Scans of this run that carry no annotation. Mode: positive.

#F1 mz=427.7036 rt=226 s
strong (>30%): 216.1206
medium (5-30%): 115.0329 123.1133 159.0622 242.1353
weak (<5%): 125.0296 134.0449 147.0583 160.1358 176.1074 217.1256 227.1486 386.2164 405.3968

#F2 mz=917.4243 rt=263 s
strong (>30%): 104.0985 206.2055 233.1076 387.0373 423.1913 456.2000 465.2074 499.1639 511.2548 651.8029 720.8170 727.9813 860.3413 904.5627

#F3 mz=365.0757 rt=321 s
strong (>30%): 233.1860 234.1896
medium (5-30%): 52.9375 100.9861 105.0640 126.0429 143.0906 166.0224 193.0865 211.1618 228.1221 233.2153 249.1637 265.1458

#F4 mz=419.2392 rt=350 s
strong (>30%): 419.2362
medium (5-30%): 84.0411 96.9949 107.0789 116.9165 128.0171 136.9188 147.0487 228.0484 248.9884 313.1714 335.0570 337.2038 359.2024

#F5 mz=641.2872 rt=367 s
strong (>30%): 300.1099 367.1474 434.1842 434.6868
medium (5-30%): 84.0010 119.0794 166.0324 211.0555 233.0740 367.7217 368.1490 435.1797 437.1976 525.1769

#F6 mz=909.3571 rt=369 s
strong (>30%): 437.1920 438.1951
medium (5-30%): 437.4259 439.1965 489.1501 490.1396 490.2147 491.1387 492.1311 495.1520 496.1669 497.1504 498.1452 499.1656

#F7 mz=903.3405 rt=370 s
strong (>30%): 489.1362
medium (5-30%): 203.0265 300.1111 314.0165 335.2429 364.0984 437.1901 438.1999 453.1466 471.1689 487.1565 490.1405 491.1403 871.3799

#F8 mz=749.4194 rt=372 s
strong (>30%): 437.1954 438.1962
medium (5-30%): 61.8990 153.0637 184.0689 317.9747 337.1642 337.2408 385.2333 409.9291 448.1776 453.1532 501.0276 605.5471

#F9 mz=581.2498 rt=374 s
strong (>30%): 437.1950
medium (5-30%): 102.0099 119.0826 134.0888 150.0583 165.1100 242.0766 318.8721 405.0573 437.2813 438.1941 453.1552 471.1958 489.1674

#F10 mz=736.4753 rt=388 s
strong (>30%): 437.1913 438.1937
medium (5-30%): 184.0692 322.2652 473.1970
weak (<5%): 185.0787 273.9750 305.2079 323.2791 433.0497 436.1496 439.1948 439.3022 573.4736

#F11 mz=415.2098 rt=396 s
strong (>30%): 119.0816
medium (5-30%): 89.1034 106.0773 107.0798 120.0875 135.0766 136.9584 139.0766 150.0142 159.1109 172.9690 213.1544 337.1964 347.1840

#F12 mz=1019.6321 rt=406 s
strong (>30%): 496.3411 497.3396 518.3204
medium (5-30%): 104.1035 147.1116 184.0685 184.1138 466.9935 519.3213 522.3594 523.3719 545.3468 568.3334 1017.6887

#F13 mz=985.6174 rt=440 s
strong (>30%): 504.3049 505.3057
medium (5-30%): 461.2619 482.3207 506.3217
weak (<5%): 155.0868 275.1044 354.6689 412.9201 443.2552 470.6643 608.2925 648.2953 658.1776

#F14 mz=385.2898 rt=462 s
strong (>30%): 324.3235 385.2890
medium (5-30%): 102.0919 105.0640 109.0586 117.0517 120.0474 173.1832 177.0635 181.0136 193.1362 221.1630 246.0761 368.3584

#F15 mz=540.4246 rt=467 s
strong (>30%): 123.1147 184.0709 283.2612 340.3205 341.3208
medium (5-30%): 102.0868 104.1010 151.0091 164.9662 195.1445 308.1883 366.3322 538.3271 538.3898

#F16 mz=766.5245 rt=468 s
strong (>30%): 184.0694 467.3717 507.4064 589.4786 627.5294
medium (5-30%): 118.0606 120.9602 185.0757 341.3015 351.2535 508.4173 590.4885 607.4945 628.5394

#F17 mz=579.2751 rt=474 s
strong (>30%): 579.2713
medium (5-30%): 98.9864 104.8645 105.9995 119.0780 173.0186 184.0645 190.1258 303.2251 319.2088 445.2037 445.2732 562.2611 563.2758

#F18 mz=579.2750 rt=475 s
strong (>30%): 579.2740
medium (5-30%): 89.0547 115.0176 119.0807 160.0956 172.0474 184.0740 274.0902 292.9158 395.3444 516.3157 561.2636 576.4171 577.1758

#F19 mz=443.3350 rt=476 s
strong (>30%): 443.3364
medium (5-30%): 92.9422 95.0838 105.0276 110.0660 120.0543 128.8283 132.0752 144.0795 161.1361 237.1132 245.1078 284.2639 382.8877

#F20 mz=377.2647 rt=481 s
strong (>30%): 118.9175 124.0511 129.0650 129.1328 143.0862 155.0842 171.1063 175.1035 182.0809 195.0223 195.0889 280.1123 358.3057 360.3293

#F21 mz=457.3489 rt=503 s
strong (>30%): 457.3490
medium (5-30%): 123.1187 144.0796 154.0760 188.0692 208.1313 295.3020 326.3054 331.2074 378.3131 382.3432 393.3518 438.3360 439.3518

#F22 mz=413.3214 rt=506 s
strong (>30%): 413.3226
medium (5-30%): 101.0721 107.0953 121.0997 123.1097 124.9962 209.1131 218.1118 264.2728 298.2664 299.2744 337.1962 381.3171 409.3447

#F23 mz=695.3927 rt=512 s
strong (>30%): 695.3927
medium (5-30%): 99.1112 107.1036 121.0977 184.0705 184.0975 216.1018 225.1279 249.0701 253.0610 313.8685 335.1591 486.9943 552.5004

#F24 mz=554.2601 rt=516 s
strong (>30%): 554.2594
medium (5-30%): 80.9446 133.0639 155.1068 161.0048 246.1514 257.2781 277.1065 315.2258 365.2941 412.3147 419.1827 420.1962 508.0418

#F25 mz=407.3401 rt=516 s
strong (>30%): 407.3411
medium (5-30%): 184.0709 264.2643 265.2675
weak (<5%): 107.0707 133.0809 138.8728 142.0322 152.1941 163.1003 184.1136 185.0741 186.0762 282.0091

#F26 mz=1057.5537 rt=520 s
strong (>30%): 421.2546 422.2575
medium (5-30%): 172.0760 227.1202 339.2534 341.2718 389.0151 393.3598 421.3105 422.3414 423.2694 637.3010 659.2935 660.8279

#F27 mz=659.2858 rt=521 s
strong (>30%): 659.2856
medium (5-30%): 129.0922 168.0910 184.0710 201.1639 323.1812 324.1875 335.2159 350.2899 357.6929 393.0826 582.2427 583.2472 639.3116

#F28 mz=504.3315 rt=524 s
strong (>30%): 190.1178 236.1257 247.0946 444.3046 445.3068 504.3327
medium (5-30%): 124.1033 163.1055 237.1280 332.1814 378.2768 388.2422 392.2016 446.3823

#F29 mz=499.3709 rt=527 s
strong (>30%): 121.0969 190.1214 208.1282 236.1238 254.1322
medium (5-30%): 95.0798 107.0465 162.1237 163.1103 190.9629 206.1143 270.1810 272.1812 387.2252

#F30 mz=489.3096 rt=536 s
strong (>30%): 489.3115
medium (5-30%): 113.1298 145.0999 149.0950 166.0814 167.0744 175.0904 194.0574 201.0397 252.2390 343.1836 443.3203 447.2214 487.3799

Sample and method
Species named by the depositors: Homo sapiens
MS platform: maXis
Preparation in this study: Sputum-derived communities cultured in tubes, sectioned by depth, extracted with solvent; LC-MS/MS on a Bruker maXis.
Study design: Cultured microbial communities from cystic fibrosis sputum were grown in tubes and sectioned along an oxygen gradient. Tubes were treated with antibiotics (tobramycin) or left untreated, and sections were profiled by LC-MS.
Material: sputum culture section
Study: 3D WinCF Tubes
